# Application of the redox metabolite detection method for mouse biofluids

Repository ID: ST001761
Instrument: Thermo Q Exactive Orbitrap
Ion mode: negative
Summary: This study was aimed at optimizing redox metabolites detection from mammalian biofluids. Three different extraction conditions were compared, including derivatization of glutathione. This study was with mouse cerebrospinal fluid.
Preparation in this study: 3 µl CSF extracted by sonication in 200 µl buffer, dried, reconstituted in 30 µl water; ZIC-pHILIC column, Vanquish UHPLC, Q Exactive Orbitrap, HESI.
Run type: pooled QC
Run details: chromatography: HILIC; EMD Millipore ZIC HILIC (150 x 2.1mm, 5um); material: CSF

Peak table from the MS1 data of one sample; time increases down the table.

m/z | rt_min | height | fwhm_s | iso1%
89.024 | 3.54 | 5.7e5 | 22 | -
135.030 | 3.54 | 4.9e5 | 18 | -
117.019 | 3.54 | 4.2e5 | 19 | -
823.915 | 3.54 | 3.9e5 | 12 | 81
844.897 | 3.54 | 3.8e5 | 10 | -
152.983 | 3.54 | 2.9e5 | 15 | -
109.983 | 3.54 | 2.3e5 | 15 | -
92.998 | 3.54 | 2.3e5 | 7 | -
161.009 | 3.54 | 2.3e5 | 10 | -
426.976 | 3.54 | 2.0e5 | 7 | -
237.125 | 3.54 | 1.6e5 | 4 | -
85.029 | 3.54 | 1.4e5 | 13 | -
191.020 | 3.54 | 1.3e5 | 27 | -
618.956 | 3.54 | 1.2e5 | 7 | -
395.176 | 3.54 | 1.0e5 | 4 | -
531.943 | 3.58 | 1.7e5 | 10 | -
152.984 | 3.59 | 3.3e5 | 10 | -
257.868 | 3.59 | 2.9e5 | 6 | -
153.987 | 3.61 | 5.3e5 | 4 | -
813.927 | 3.61 | 5.3e5 | 6 | -
76.970 | 3.61 | 3.8e5 | 141 | -
394.750 | 3.61 | 2.8e5 | 6 | -
395.175 | 3.61 | 2.6e5 | 3 | -
372.957 | 3.61 | 1.5e5 | 4 | -
258.093 | 3.63 | 4.1e5 | 6 | -
258.998 | 3.64 | 4.1e5 | 6 | -
257.951 | 3.64 | 3.1e5 | 6 | -
395.052 | 3.64 | 2.4e5 | 4 | -
258.012 | 3.66 | 6.0e5 | 3 | -
258.027 | 3.66 | 5.8e5 | 4 | -
395.015 | 3.66 | 3.0e5 | 4 | -
105.022 | 3.69 | 4.2e5 | 9 | -
108.995 | 3.69 | 3.0e5 | 18 | -
306.967 | 3.71 | 4.8e5 | 3 | -
207.982 | 3.71 | 4.4e5 | 6 | -
260.969 | 3.74 | 6.0e5 | 6 | -
258.024 | 3.74 | 4.8e5 | 3 | -
87.995 | 3.74 | 3.2e5 | 10 | -
661.122 | 3.74 | 2.6e5 | 18 | -
139.023 | 3.76 | 4.9e5 | 12 | -
87.996 | 3.76 | 4.7e5 | 9 | -
201.996 | 3.76 | 4.6e5 | 7 | -
277.984 | 3.78 | 3.8e5 | 6 | -
258.484 | 4.10 | 2.3e5 | 13 | -
394.756 | 4.10 | 5.7e5 | 15 | -
381.982 | 4.10 | 5.6e5 | 16 | -
258.024 | 4.22 | 4.5e5 | 4 | -
395.170 | 4.27 | 2.2e5 | 9 | -
258.998 | 4.30 | 5.7e5 | 6 | -
234.985 | 4.30 | 3.0e5 | 6 | -
343.968 | 4.30 | 2.8e5 | 3 | -
394.884 | 4.30 | 2.5e5 | 6 | -
306.970 | 4.30 | 2.4e5 | 9 | -
584.977 | 4.32 | 3.0e5 | 14 | -
506.948 | 4.32 | 1.8e5 | 12 | -
813.926 | 4.35 | 5.2e5 | 25 | -
197.481 | 4.35 | 4.7e5 | 4 | -
282.252 | 4.35 | 3.9e5 | 8 | -
531.943 | 4.35 | 3.8e5 | 12 | -
395.179 | 4.35 | 3.0e5 | 6 | -
417.951 | 4.35 | 2.4e5 | 7 | -
372.957 | 4.35 | 2.0e5 | 9 | -
594.979 | 4.35 | 1.8e5 | 5 | -
273.985 | 4.35 | 1.7e5 | 7 | -
689.155 | 4.35 | 1.3e5 | 7 | -
279.233 | 4.37 | 3.1e5 | 77 | -
218.103 | 4.37 | 5.4e5 | 16 | -
311.169 | 4.37 | 5.2e5 | 88 | -
117.019 | 4.37 | 5.0e5 | 24 | -
167.005 | 4.37 | 4.2e5 | 16 | -
291.974 | 4.37 | 4.2e5 | 18 | -
183.971 | 4.37 | 4.0e5 | 7 | -
168.046 | 4.37 | 2.4e5 | 6 | -
123.986 | 4.37 | 2.2e5 | 6 | -
290.991 | 4.37 | 2.0e5 | 4 | -
72.993 | 4.37 | 1.7e5 | 10 | -
233.155 | 4.37 | 1.7e5 | 7 | -
662.125 | 4.37 | 1.5e5 | 3 | -
269.248 | 4.40 | 2.0e5 | 73 | -
258.998 | 4.40 | 1.9e5 | 3 | -
306.019 | 4.40 | 1.8e5 | 15 | -
273.968 | 4.40 | 1.4e5 | 4 | -
335.017 | 4.40 | 1.2e5 | 7 | -
352.991 | 4.42 | 2.0e5 | 12 | -
171.103 | 4.42 | 1.6e5 | 7 | -
267.233 | 4.42 | 1.3e5 | 6 | -
257.943 | 4.42 | 1.1e5 | 9 | -
394.893 | 4.42 | 1.0e5 | 7 | -
587.996 | 4.42 | 8.2e4 | 7 | -
259.965 | 4.42 | 7.1e4 | 4 | -
350.009 | 4.44 | 5.7e5 | 21 | -
165.019 | 4.44 | 2.6e5 | 76 | -
184.023 | 4.44 | 1.5e5 | 6 | -
110.025 | 4.44 | 1.4e5 | 13 | -
228.951 | 4.44 | 1.2e5 | 6 | -
428.933 | 4.46 | 2.0e5 | 27 | -
394.923 | 4.46 | 1.8e5 | 6 | -
338.958 | 4.46 | 3.5e4 | 7 | -
80.965 | 4.47 | 2.2e5 | 62 | -
834.905 | 4.47 | 2.1e5 | 38 | -
286.919 | 4.47 | 1.2e5 | 4 | -
228.205 | 4.47 | 1.2e5 | 10 | -
71.014 | 4.47 | 1.2e5 | 7 | -
185.009 | 4.47 | 1.0e5 | 21 | -
394.870 | 4.47 | 9.4e4 | 6 | -
351.012 | 4.47 | 8.5e4 | 6 | -
365.975 | 4.47 | 8.3e4 | 5 | -
76.970 | 4.49 | 3.4e5 | 79 | -
339.200 | 4.49 | 3.3e5 | 85 | -
177.092 | 4.49 | 2.6e5 | 76 | -
297.047 | 4.49 | 2.0e5 | 9 | -
280.236 | 4.49 | 1.1e5 | 12 | -
383.968 | 4.49 | 1.0e5 | 12 | -
418.942 | 4.49 | 8.9e4 | 10 | -
662.125 | 4.49 | 7.4e4 | 13 | -
288.917 | 4.49 | 6.6e4 | 4 | -
256.237 | 4.52 | 4.0e5 | 94 | -
120.999 | 4.52 | 2.1e5 | 22 | -
168.082 | 4.52 | 1.8e5 | 67 | -
73.029 | 4.52 | 1.5e5 | 15 | -
198.977 | 4.52 | 1.4e5 | 9 | -
532.945 | 4.52 | 7.9e4 | 4 | -
249.149 | 4.54 | 1.1e5 | 8 | -
74.991 | 4.54 | 1.0e5 | 53 | -
114.936 | 4.54 | 9.8e4 | 19 | -
123.009 | 4.54 | 9.4e4 | 19 | -
394.908 | 4.54 | 9.3e4 | 10 | -
395.015 | 4.54 | 7.8e4 | 7 | -
151.994 | 4.54 | 7.6e4 | 10 | -
225.186 | 4.54 | 6.9e4 | 6 | -
258.095 | 4.54 | 6.6e4 | 6 | -
261.149 | 4.56 | 1.3e5 | 6 | -
173.009 | 4.57 | 1.3e5 | 16 | -
83.014 | 4.57 | 1.0e5 | 9 | -
213.186 | 4.57 | 1.0e5 | 10 | -
144.111 | 4.57 | 8.3e4 | 9 | -
242.221 | 4.57 | 8.2e4 | 7 | -
87.996 | 4.57 | 7.2e4 | 7 | -
182.964 | 4.57 | 7.2e4 | 7 | -
459.327 | 4.57 | 7.1e4 | 7 | -
384.961 | 4.59 | 5.2e4 | 4 | -
153.992 | 4.59 | 4.2e5 | 6 | -
171.103 | 4.59 | 1.5e5 | 27 | -
228.951 | 4.59 | 1.4e5 | 7 | -
223.028 | 4.59 | 1.1e5 | 15 | -
254.221 | 4.59 | 9.7e4 | 12 | -
287.040 | 4.59 | 7.0e4 | 6 | -
432.921 | 4.59 | 5.1e4 | 6 | -
277.029 | 4.59 | 5.1e4 | 4 | -
472.942 | 4.61 | 6.4e4 | 13 | -
230.008 | 4.62 | 4.3e5 | 30 | -
364.999 | 4.62 | 1.6e5 | 34 | -
305.979 | 4.62 | 4.0e4 | 4 | -
129.092 | 4.64 | 1.9e5 | 277 | -
264.161 | 4.64 | 1.2e5 | 4 | -
163.062 | 4.64 | 9.8e4 | 48 | -
394.877 | 4.64 | 6.6e4 | 3 | -
292.964 | 4.64 | 6.6e4 | 3 | -
118.041 | 4.64 | 6.2e4 | 9 | -
247.011 | 4.64 | 5.5e4 | 9 | -
278.983 | 4.64 | 5.0e4 | 3 | -
257.935 | 4.64 | 4.9e4 | 3 | -
294.180 | 4.64 | 4.4e4 | 4 | -
760.968 | 4.67 | 4.2e5 | 39 | -
93.035 | 4.67 | 1.7e5 | 67 | -
96.977 | 4.67 | 1.6e5 | 56 | -
246.018 | 4.67 | 1.4e5 | 9 | -
196.984 | 4.67 | 1.4e5 | 67 | -
179.989 | 4.67 | 8.9e4 | 10 | -
229.010 | 4.67 | 8.2e4 | 7 | -
84.331 | 4.67 | 7.3e4 | 25 | -
288.917 | 4.67 | 7.3e4 | 13 | -
169.988 | 4.67 | 5.8e4 | 6 | -
532.945 | 4.67 | 4.1e4 | 4 | -
170.020 | 4.69 | 3.2e5 | 37 | -
217.020 | 4.69 | 2.4e5 | 39 | -
200.010 | 4.69 | 1.2e5 | 27 | -
257.959 | 4.69 | 8.9e4 | 3 | -
394.759 | 4.69 | 6.8e4 | 16 | -
266.151 | 4.69 | 5.0e4 | 3 | -
429.937 | 4.69 | 4.8e4 | 6 | -
95.980 | 4.72 | 1.9e5 | 31 | -
95.014 | 4.72 | 1.2e5 | 18 | -
721.160 | 4.72 | 7.7e4 | 7 | -
108.004 | 4.72 | 6.9e4 | 13 | -
151.994 | 4.72 | 5.9e4 | 9 | -
371.066 | 4.72 | 4.7e4 | 4 | -
199.018 | 4.74 | 2.8e5 | 36 | -
186.041 | 4.74 | 2.4e5 | 22 | -
115.004 | 4.74 | 1.6e5 | 34 | -
112.052 | 4.74 | 1.3e5 | 16 | -
158.127 | 4.74 | 1.2e5 | 21 | -
134.007 | 4.74 | 9.0e4 | 18 | -
553.004 | 4.74 | 7.9e4 | 9 | -
154.995 | 4.74 | 7.6e4 | 9 | -
234.969 | 4.74 | 6.4e4 | 6 | -
561.992 | 4.74 | 5.7e4 | 3 | -
87.995 | 4.74 | 4.2e4 | 7 | -
629.150 | 4.74 | 3.5e4 | 24 | -
260.969 | 4.74 | 3.5e4 | 6 | -
181.051 | 4.76 | 1.8e5 | 24 | -
196.040 | 4.76 | 1.6e5 | 33 | -
727.999 | 4.76 | 1.3e5 | 30 | -
284.268 | 4.76 | 1.1e5 | 13 | -
316.040 | 4.76 | 8.6e4 | 16 | -
88.004 | 4.76 | 8.3e4 | 42 | -
202.036 | 4.76 | 7.4e4 | 16 | -
130.051 | 4.76 | 6.9e4 | 22 | -
154.015 | 4.76 | 4.7e4 | 6 | -
294.180 | 4.76 | 4.4e4 | 6 | -
199.170 | 4.79 | 5.8e5 | 223 | 14
121.029 | 4.79 | 3.6e5 | 35 | -
126.986 | 4.79 | 2.5e5 | 42 | -
319.003 | 4.79 | 2.3e5 | 31 | -
137.036 | 4.79 | 9.3e4 | 28 | -
182.964 | 4.79 | 8.7e4 | 43 | -
228.951 | 4.79 | 7.8e4 | 7 | -
139.023 | 4.79 | 5.3e4 | 6 | -
283.256 | 4.79 | 4.9e4 | 3 | -
345.001 | 4.79 | 4.1e4 | 7 | -
258.090 | 4.79 | 3.6e4 | 7 | -
105.019 | 4.81 | 1.4e5 | 40 | -
173.009 | 4.81 | 1.2e5 | 10 | -
249.149 | 4.81 | 9.5e4 | 10 | -
199.022 | 4.81 | 8.9e4 | 15 | -
174.002 | 4.81 | 5.9e4 | 24 | -
145.014 | 4.81 | 5.7e4 | 10 | -
244.007 | 4.81 | 5.1e4 | 6 | -
277.029 | 4.81 | 4.7e4 | 4 | -
241.217 | 4.84 | 3.4e5 | 80 | -
413.084 | 4.84 | 2.7e5 | 27 | -
761.970 | 4.84 | 1.6e5 | 21 | -
185.112 | 4.84 | 1.4e5 | 98 | -
164.989 | 4.84 | 8.5e4 | 7 | -
126.968 | 4.84 | 7.9e4 | 7 | -
231.012 | 4.84 | 6.8e4 | 11 | -
229.011 | 4.84 | 5.3e4 | 7 | -
234.969 | 4.84 | 4.9e4 | 14 | -
145.124 | 4.84 | 4.4e4 | 10 | -
395.170 | 4.84 | 4.4e4 | 6 | -
78.906 | 4.84 | 4.3e4 | 10 | -
305.212 | 4.84 | 3.5e4 | 3 | -
164.072 | 4.86 | 3.9e5 | 21 | -
726.996 | 4.86 | 3.7e5 | 30 | -
111.020 | 4.86 | 2.7e5 | 22 | -
780.951 | 4.86 | 1.3e5 | 30 | -
173.095 | 4.86 | 1.2e5 | 7 | -
394.923 | 4.86 | 1.1e5 | 7 | -
135.945 | 4.86 | 9.3e4 | 9 | -
395.995 | 4.86 | 8.9e4 | 6 | -
98.025 | 4.86 | 8.6e4 | 22 | -
227.071 | 4.86 | 7.5e4 | 3 | -
340.204 | 4.86 | 7.3e4 | 27 | -
307.004 | 4.86 | 6.9e4 | 6 | -
187.022 | 4.86 | 6.3e4 | 13 | -
499.971 | 4.86 | 6.2e4 | 13 | -
118.041 | 4.86 | 5.3e4 | 9 | -
309.174 | 4.86 | 5.2e4 | 4 | -
260.969 | 4.86 | 5.2e4 | 8 | -
112.985 | 4.86 | 4.9e4 | 7 | -
261.989 | 4.86 | 4.2e4 | 7 | -
140.982 | 4.89 | 3.5e5 | 13 | -
87.045 | 4.89 | 2.2e5 | 159 | -
205.160 | 4.89 | 9.4e4 | 33 | -
339.084 | 4.89 | 7.3e4 | 21 | -
246.023 | 4.89 | 6.5e4 | 22 | -
239.202 | 4.89 | 4.6e4 | 7 | -
179.995 | 4.91 | 6.5e4 | 15 | -
225.186 | 4.91 | 6.1e4 | 10 | -
133.087 | 4.91 | 6.0e4 | 7 | -
425.989 | 4.91 | 5.6e4 | 37 | -
228.006 | 4.91 | 5.5e4 | 6 | -
367.358 | 4.91 | 4.4e4 | 13 | -
293.176 | 4.94 | 2.1e5 | 34 | 18
835.907 | 4.94 | 7.7e4 | 22 | -
134.047 | 4.94 | 7.6e4 | 7 | -
228.951 | 4.94 | 7.0e4 | 13 | -
235.121 | 4.94 | 6.2e4 | 7 | -
239.140 | 4.94 | 4.4e4 | 6 | -
153.992 | 4.96 | 2.9e5 | 9 | -
398.967 | 4.96 | 2.5e5 | 3 | -
384.975 | 4.96 | 1.4e5 | 28 | -
365.992 | 4.96 | 8.3e4 | 21 | -
123.902 | 4.96 | 7.4e4 | 7 | -
278.012 | 4.96 | 6.6e4 | 8 | -
139.985 | 4.96 | 6.3e4 | 10 | -
395.053 | 4.96 | 6.1e4 | 4 | -
532.946 | 4.96 | 5.9e4 | 6 | -
395.030 | 4.96 | 5.0e4 | 5 | -
224.083 | 4.96 | 3.9e4 | 14 | -
290.013 | 4.96 | 3.7e4 | 6 | -
277.018 | 4.99 | 1.2e5 | 13 | -
395.008 | 4.99 | 1.1e5 | 7 | -
721.160 | 4.99 | 9.6e4 | 12 | -
128.997 | 4.99 | 8.1e4 | 19 | -
71.014 | 4.99 | 7.1e4 | 12 | -
414.088 | 4.99 | 6.8e4 | 26 | -
114.936 | 4.99 | 6.6e4 | 12 | -
728.996 | 4.99 | 6.4e4 | 6 | -
292.964 | 4.99 | 6.3e4 | 7 | -
243.062 | 4.99 | 5.1e4 | 3 | -
293.023 | 4.99 | 4.0e4 | 7 | -
244.986 | 4.99 | 3.9e4 | 6 | -
588.991 | 4.99 | 3.9e4 | 9 | -
213.186 | 5.01 | 6.3e4 | 16 | -
305.212 | 5.01 | 5.3e4 | 3 | -
239.202 | 5.01 | 5.1e4 | 4 | -
395.169 | 5.01 | 4.1e4 | 7 | -
707.145 | 5.04 | 7.4e4 | 10 | -
371.066 | 5.04 | 6.2e4 | 22 | -
394.915 | 5.04 | 4.8e4 | 12 | -
383.968 | 5.04 | 4.4e4 | 9 | -
220.179 | 5.06 | 3.3e5 | 24 | -
140.982 | 5.06 | 2.7e5 | 21 | -
151.981 | 5.06 | 1.4e5 | 24 | -
122.025 | 5.06 | 8.1e4 | 51 | -
245.078 | 5.06 | 8.1e4 | 6 | -
555.021 | 5.06 | 7.9e4 | 18 | -
225.997 | 5.06 | 6.3e4 | 7 | -
112.986 | 5.06 | 6.3e4 | 9 | -
232.986 | 5.06 | 6.2e4 | 6 | -
134.007 | 5.06 | 6.0e4 | 6 | -
87.996 | 5.06 | 5.9e4 | 10 | -
395.022 | 5.06 | 5.7e4 | 6 | -
258.093 | 5.06 | 5.7e4 | 4 | -
395.175 | 5.06 | 5.3e4 | 6 | -
270.252 | 5.06 | 4.7e4 | 7 | -
353.201 | 5.06 | 4.7e4 | 7 | -
278.983 | 5.06 | 4.0e4 | 11 | -
103.040 | 5.09 | 1.9e5 | 70 | -
395.015 | 5.09 | 6.4e4 | 6 | -
185.009 | 5.09 | 5.5e4 | 10 | -
130.931 | 5.09 | 5.5e4 | 22 | -
424.967 | 5.09 | 4.9e4 | 10 | -
239.140 | 5.09 | 4.3e4 | 6 | -
230.019 | 5.09 | 3.9e4 | 4 | -
394.885 | 5.09 | 3.7e4 | 4 | -
277.944 | 5.09 | 3.6e4 | 4 | -
128.997 | 5.11 | 6.7e4 | 31 | -
214.987 | 5.11 | 5.5e4 | 6 | -
185.082 | 5.11 | 5.4e4 | 9 | -
121.029 | 5.14 | 3.7e5 | 142 | -
101.061 | 5.14 | 2.1e5 | 284 | -
118.041 | 5.14 | 5.6e4 | 15 | -
170.028 | 5.14 | 3.3e4 | 10 | -
143.071 | 5.16 | 9.3e4 | 234 | -
133.087 | 5.16 | 8.4e4 | 22 | -
145.051 | 5.16 | 6.3e4 | 16 | -
131.035 | 5.16 | 4.7e4 | 6 | -
123.009 | 5.16 | 4.5e4 | 10 | -
228.979 | 5.16 | 4.3e4 | 7 | -
89.021 | 5.19 | 1.1e5 | 6 | -
235.170 | 5.19 | 9.7e4 | 10 | -
135.945 | 5.19 | 7.4e4 | 19 | -
162.002 | 5.19 | 4.7e4 | 9 | -
111.994 | 5.19 | 4.3e4 | 9 | -
116.934 | 5.19 | 3.9e4 | 6 | -
223.134 | 5.19 | 3.8e4 | 6 | -
365.975 | 5.19 | 3.6e4 | 4 | -
72.993 | 5.19 | 3.6e4 | 16 | -
139.989 | 5.21 | 2.3e5 | 4 | -
158.127 | 5.21 | 9.0e4 | 231 | -
122.968 | 5.21 | 6.6e4 | 30 | -
102.056 | 5.21 | 5.1e4 | 15 | -
93.019 | 5.21 | 4.1e4 | 9 | -
297.883 | 5.21 | 3.8e4 | 13 | -
100.986 | 5.24 | 2.4e5 | 98 | -
89.027 | 5.24 | 1.1e5 | 6 | -
205.160 | 5.24 | 9.1e4 | 22 | -
305.212 | 5.24 | 5.9e4 | 5 | -
146.025 | 5.24 | 5.0e4 | 16 | -
171.066 | 5.24 | 4.6e4 | 25 | -
198.954 | 5.24 | 4.0e4 | 7 | -
154.981 | 5.24 | 3.9e4 | 12 | -
294.180 | 5.26 | 3.8e4 | 13 | -
114.020 | 5.26 | 7.7e4 | 48 | -
155.108 | 5.26 | 6.2e4 | 13 | -
220.147 | 5.26 | 5.5e4 | 9 | -
298.047 | 5.26 | 3.6e4 | 13 | -
138.056 | 5.26 | 3.5e4 | 13 | -
325.184 | 5.29 | 5.7e5 | 80 | -
265.148 | 5.29 | 3.9e5 | 74 | -
139.989 | 5.29 | 2.9e5 | 7 | -
321.985 | 5.29 | 2.8e5 | 3 | 19
661.122 | 5.29 | 2.2e5 | 3 | 37
277.996 | 5.29 | 1.4e5 | 3 | -
312.172 | 5.29 | 1.1e5 | 6 | -
144.030 | 5.29 | 9.9e4 | 66 | -
161.009 | 5.29 | 9.3e4 | 63 | -
179.995 | 5.29 | 7.4e4 | 10 | -
137.967 | 5.29 | 7.0e4 | 7 | -
256.974 | 5.29 | 5.8e4 | 4 | -
707.144 | 5.29 | 5.5e4 | 7 | -
135.045 | 5.29 | 5.5e4 | 7 | -
139.023 | 5.29 | 5.4e4 | 9 | -
166.041 | 5.29 | 5.1e4 | 6 | -
141.092 | 5.29 | 5.0e4 | 16 | -
365.975 | 5.29 | 5.0e4 | 4 | -
175.010 | 5.29 | 4.7e4 | 6 | -
87.996 | 5.29 | 4.6e4 | 6 | -
